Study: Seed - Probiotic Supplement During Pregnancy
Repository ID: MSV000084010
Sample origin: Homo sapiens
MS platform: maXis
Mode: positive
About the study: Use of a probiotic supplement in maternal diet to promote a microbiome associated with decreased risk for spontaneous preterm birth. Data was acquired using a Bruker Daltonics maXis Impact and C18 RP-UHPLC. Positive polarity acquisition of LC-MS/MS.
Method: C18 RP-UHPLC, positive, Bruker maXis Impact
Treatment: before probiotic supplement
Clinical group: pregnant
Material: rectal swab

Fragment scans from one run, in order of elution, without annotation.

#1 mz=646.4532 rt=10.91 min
[115.9608/26,117.9570/20,203.0913/15,313.1951/16,337.1046/100,365.1411/16,380.2530/20,389.2538/16,447.2931/14,467.3092/16,563.3722/14,621.4182/31,643.1212/14,643.5910/14]

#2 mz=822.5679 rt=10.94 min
[764.1888/6,764.5189/7,764.8655/6,820.6404/3,822.5698/100]

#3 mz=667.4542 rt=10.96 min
[115.9618/10,117.9573/14,341.0146/5,447.2985/4,649.1302/5,664.4713/8,665.4293/5,665.4853/5,665.5715/4,667.4526/100]

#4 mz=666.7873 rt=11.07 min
[337.1066/7,505.3375/7,621.4164/7,648.4550/8,663.4644/27,664.4639/15,666.7819/100]

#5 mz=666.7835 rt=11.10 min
[117.9531/8,337.1021/11,409.2674/9,438.7943/8,447.2900/10,467.3107/9,505.3410/11,640.4138/7,663.0955/8,663.4645/14,664.4684/15,666.7875/100]

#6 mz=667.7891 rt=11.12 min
[505.3416/1,667.7901/100]

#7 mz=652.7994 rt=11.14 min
[337.1035/100,338.1087/16,390.2588/5,429.2829/5]

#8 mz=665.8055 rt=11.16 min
[409.2644/15,467.3095/24,505.3361/25,563.3763/12,621.4232/15,663.4713/100]

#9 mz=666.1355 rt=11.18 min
[117.0895/16,267.1132/19,383.1414/17,389.2435/15,439.2052/56,467.3041/17,495.2663/100,496.2691/41,551.3273/96,552.3318/33,607.3915/38,608.4088/17,663.4633/60,664.4700/33]

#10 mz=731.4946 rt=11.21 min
[69.0436/9,551.3361/4,686.4429/23,687.4462/100,688.4464/18,689.4535/4,731.4927/5]

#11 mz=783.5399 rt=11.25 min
[615.4550/6,667.4609/8,781.1833/10,781.5302/6,781.6213/34,783.5401/100]

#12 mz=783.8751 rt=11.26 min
[218.9186/4,226.9464/5,337.1085/4,764.5393/4,781.1901/8,781.6150/20,782.0687/4,782.1926/7,783.8768/100]

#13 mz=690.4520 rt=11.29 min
[226.9492/5,667.4494/46,667.6771/7,667.7873/67,668.1270/46,668.4578/19,686.8028/33,687.1382/93,687.4141/9,687.4708/100,687.8091/22,688.1457/14,688.4738/7,688.5745/6]

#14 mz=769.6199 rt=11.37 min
[90.9748/3,129.9865/2,226.9504/5,265.9622/4,769.6180/100]

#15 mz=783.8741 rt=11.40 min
[129.9853/1,216.9214/2,226.9512/4,337.1021/2,686.8104/1,764.2015/2,781.1908/2,781.6189/2,782.1841/2,783.8749/100]

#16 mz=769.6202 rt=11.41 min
[90.9747/1,158.9610/2,216.9205/2,226.9517/5,769.6191/100]

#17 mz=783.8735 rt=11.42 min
[90.9740/1,226.9502/3,265.9622/2,687.4678/2,781.2053/2,782.2018/2,783.8757/100]

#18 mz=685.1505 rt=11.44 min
[158.9586/39,226.9504/52,337.1057/40,447.2915/52,679.4612/47,681.5599/100,682.5630/78,683.5810/37]

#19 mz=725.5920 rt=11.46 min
[90.9742/3,216.9171/2,226.9505/8,685.4321/5,686.4412/4,686.8019/3,687.1354/3,687.4310/3,687.4716/4,723.9943/3,725.5922/100]

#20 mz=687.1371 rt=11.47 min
[685.4377/2,687.1371/100]

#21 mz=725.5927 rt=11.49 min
[90.9737/1,129.9862/2,216.9239/1,226.9484/2,398.8308/1,668.1119/1,685.4384/6,686.4357/2,687.1385/2,687.4688/1,723.9954/3,725.5948/100]

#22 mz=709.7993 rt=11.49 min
[216.9221/8,337.1029/6,365.1342/19,686.8031/100,687.1364/93,687.4753/52,687.8089/15,688.1426/10,706.4772/5,706.8172/11,707.1677/13,707.4996/13,707.5829/11,708.1732/9]

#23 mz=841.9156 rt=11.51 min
[216.9210/5,226.9448/15,265.9572/6,337.1035/6,686.8027/9,687.1356/6,783.5413/11,783.8743/10,784.2233/6,822.2327/12,839.6683/18,841.9219/100]

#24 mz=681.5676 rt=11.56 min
[337.1016/10,351.2216/4,365.1362/18,380.2449/7,409.2655/8,409.7678/4,429.2798/3,438.2880/8,438.7913/4,447.2908/5,467.3091/9,496.3313/5,525.3490/4,681.5683/100]

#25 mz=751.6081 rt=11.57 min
[216.9209/3,226.9512/5,686.8055/4,687.1347/4,687.4702/2,748.6450/2,749.6033/2,751.6089/100]

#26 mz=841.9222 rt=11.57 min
[226.9499/14,265.9602/7,686.8022/7,687.1252/8,687.7983/5,783.5528/5,783.8682/12,839.6637/9,841.9177/100]

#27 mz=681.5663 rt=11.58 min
[186.1215/3,313.2021/3,337.1050/4,351.2271/3,365.1345/10,380.2450/5,409.2677/6,409.7663/3,438.2855/5,467.3051/9,467.8141/4,496.3319/4,496.8338/3,681.5663/100]

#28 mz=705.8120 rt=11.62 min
[90.9754/9,129.9833/8,158.9624/9,226.9519/17,265.9643/7,365.1378/19,686.8020/100,687.1367/96,687.4740/83,687.8132/18,688.1448/11,703.4734/8,705.8146/88]

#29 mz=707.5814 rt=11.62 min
[158.9629/6,216.9204/4,226.9520/6,268.9577/3,365.1338/10,366.1402/6,686.8012/70,687.1375/72,687.4713/56,687.8084/19,688.1310/5,705.4781/52,705.8090/43,707.5803/100]

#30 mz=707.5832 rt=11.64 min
[158.9642/2,200.9479/3,226.9467/5,265.9639/2,365.1381/7,686.8035/39,687.1359/36,687.4161/2,687.4711/28,687.8051/13,688.4730/2,705.4802/25,705.8100/32,707.5831/100]

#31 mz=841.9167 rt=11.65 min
[129.9846/3,158.9678/3,200.9545/2,226.9511/6,686.7963/3,783.5354/4,783.8765/6,784.2094/6,784.5426/4,822.5667/3,841.9162/100]

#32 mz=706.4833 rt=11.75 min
[158.9620/3,226.9502/4,337.1077/1,365.1306/4,686.7972/6,687.1331/6,687.4695/3,687.7957/2,703.5411/1,706.4842/100]

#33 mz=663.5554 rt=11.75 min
[158.9633/5,197.9728/3,226.9496/16,255.9323/3,265.9599/3,661.5687/3,663.5555/100]

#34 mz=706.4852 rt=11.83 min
[129.9845/1,158.9627/1,226.9509/2,365.1354/2,686.8044/1,687.1215/1,706.4835/100]

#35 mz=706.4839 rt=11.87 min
[158.9599/1,226.9503/1,265.9586/1,365.1362/1,366.1350/1,706.4843/100]

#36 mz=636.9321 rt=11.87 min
[90.9738/21,129.9850/36,158.9625/71,226.9490/100,227.9559/13,265.9620/23,362.9236/14,634.1486/28,635.1468/20,636.9312/65]

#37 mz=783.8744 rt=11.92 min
[158.9594/4,226.9498/14,265.9565/5,706.4946/3,781.1949/6,782.1996/4,783.8755/100]

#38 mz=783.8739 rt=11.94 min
[158.9656/4,200.9489/3,216.9184/3,226.9485/10,265.9612/4,706.1496/5,706.8229/5,782.1890/3,783.8758/100]

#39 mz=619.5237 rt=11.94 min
[90.9751/6,129.9844/11,331.9554/11,351.9564/9,393.9707/18,413.9727/6,415.9710/7,455.9935/12,475.9950/9,477.9919/22,540.0086/84,541.0180/10,558.0173/20,619.5283/100]

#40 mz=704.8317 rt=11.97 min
[90.9761/25,158.9606/17,200.9490/16,216.9182/29,226.9506/100,265.9600/25,365.1356/66,380.2475/18,389.2435/16,438.2801/21,496.8336/17]

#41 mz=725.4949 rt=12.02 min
[90.9742/18,158.9640/13,216.9199/12,226.9501/14,685.4330/14,686.4443/7,706.1486/62,706.4871/100,706.8196/61,707.1514/22,707.4838/9,722.5999/10,723.9940/13,725.4936/53]

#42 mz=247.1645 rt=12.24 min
[107.0580/8,124.0847/100,125.0867/6,148.0847/20,165.1109/11]
